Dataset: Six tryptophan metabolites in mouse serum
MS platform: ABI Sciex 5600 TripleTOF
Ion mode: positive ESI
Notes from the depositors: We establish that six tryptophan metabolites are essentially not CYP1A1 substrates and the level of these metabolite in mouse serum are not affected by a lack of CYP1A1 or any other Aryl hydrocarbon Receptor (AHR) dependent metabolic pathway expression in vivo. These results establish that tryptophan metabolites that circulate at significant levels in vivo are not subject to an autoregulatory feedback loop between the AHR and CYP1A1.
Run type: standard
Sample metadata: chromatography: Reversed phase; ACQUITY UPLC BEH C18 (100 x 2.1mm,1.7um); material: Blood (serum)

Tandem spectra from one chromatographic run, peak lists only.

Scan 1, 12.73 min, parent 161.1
| m/z | rel. int. |
|---|---|
| 161.1 | 100 |
| 119.1 | 41 |
| 146.1 | 39 |
| 161.1 | 27 |
| 133.1 | 25 |
| 133.1 | 25 |
| 118.1 | 23 |
| 55.9 | 20 |
| 91.1 | 15 |
| 77.0 | 14 |

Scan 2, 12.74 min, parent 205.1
| m/z | rel. int. |
|---|---|
| 149.0 | 100 |
| 128.1 | 93 |
| 205.2 | 73 |
| 187.1 | 56 |
| 159.1 | 52 |
| 118.0 | 44 |
| 205.1 | 44 |
| 205.1 | 44 |
| 205.1 | 44 |
| 144.1 | 25 |

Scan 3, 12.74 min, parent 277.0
| m/z | rel. int. |
|---|---|
| 277.1 | 100 |
| 277.2 | 97 |
| 277.2 | 76 |
| 277.1 | 65 |
| 277.2 | 47 |
| 259.1 | 30 |
| 249.1 | 29 |
| 179.1 | 25 |
| 259.1 | 22 |
| 129.1 | 16 |

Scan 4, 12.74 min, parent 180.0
| m/z | rel. int. |
|---|---|
| 180.1 | 100 |
| 139.0 | 88 |
| 139.0 | 66 |
| 106.1 | 58 |

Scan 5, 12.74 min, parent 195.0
| m/z | rel. int. |
|---|---|
| 167.1 | 100 |
| 95.0 | 87 |
| 195.1 | 56 |
| 163.1 | 54 |
| 195.1 | 52 |
| 95.1 | 52 |
| 77.0 | 49 |
| 195.1 | 41 |
| 121.0 | 29 |
| 119.1 | 26 |

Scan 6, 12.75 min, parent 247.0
| m/z | rel. int. |
|---|---|
| 247.1 | 100 |
| 247.2 | 15 |
| 247.2 | 11 |
| 246.9 | 8 |
| 124.1 | 5 |
| 145.1 | 4 |
| 219.1 | 4 |
| 201.1 | 3 |
| 165.1 | 3 |

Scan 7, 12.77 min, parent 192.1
| m/z | rel. int. |
|---|---|
| 192.1 | 100 |
| 192.1 | 25 |
| 132.9 | 21 |
| 129.1 | 7 |

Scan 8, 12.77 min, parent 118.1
| m/z | rel. int. |
|---|---|
| 58.1 | 100 |
| 118.1 | 97 |
| 72.9 | 79 |
| 55.9 | 33 |
| 71.9 | 32 |
| 59.1 | 24 |
| 59.9 | 14 |
| 61.9 | 10 |
| 89.9 | 10 |
| 76.9 | 9 |

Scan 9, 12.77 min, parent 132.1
| m/z | rel. int. |
|---|---|
| 62.9 | 100 |
| 90.9 | 82 |
| 103.0 | 46 |
| 55.9 | 42 |
| 73.9 | 42 |
| 104.0 | 38 |
| 63.0 | 28 |
| 72.9 | 21 |
| 72.9 | 17 |
| 101.9 | 10 |

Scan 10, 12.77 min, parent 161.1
| m/z | rel. int. |
|---|---|
| 161.1 | 100 |
| 161.1 | 49 |
| 91.1 | 42 |
| 133.1 | 39 |
| 133.1 | 32 |
| 55.9 | 31 |
| 77.0 | 29 |
| 161.1 | 28 |
| 72.9 | 19 |
| 117.1 | 18 |

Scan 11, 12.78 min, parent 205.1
| m/z | rel. int. |
|---|---|
| 205.1 | 100 |
| 161.0 | 33 |
| 123.1 | 29 |
| 187.1 | 12 |

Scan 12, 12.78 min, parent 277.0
| m/z | rel. int. |
|---|---|
| 277.2 | 100 |
| 277.1 | 67 |
| 277.1 | 17 |
| 171.1 | 13 |
| 277.2 | 7 |
| 277.2 | 7 |
| 235.9 | 7 |
| 235.2 | 7 |
| 217.9 | 7 |
| 199.0 | 6 |
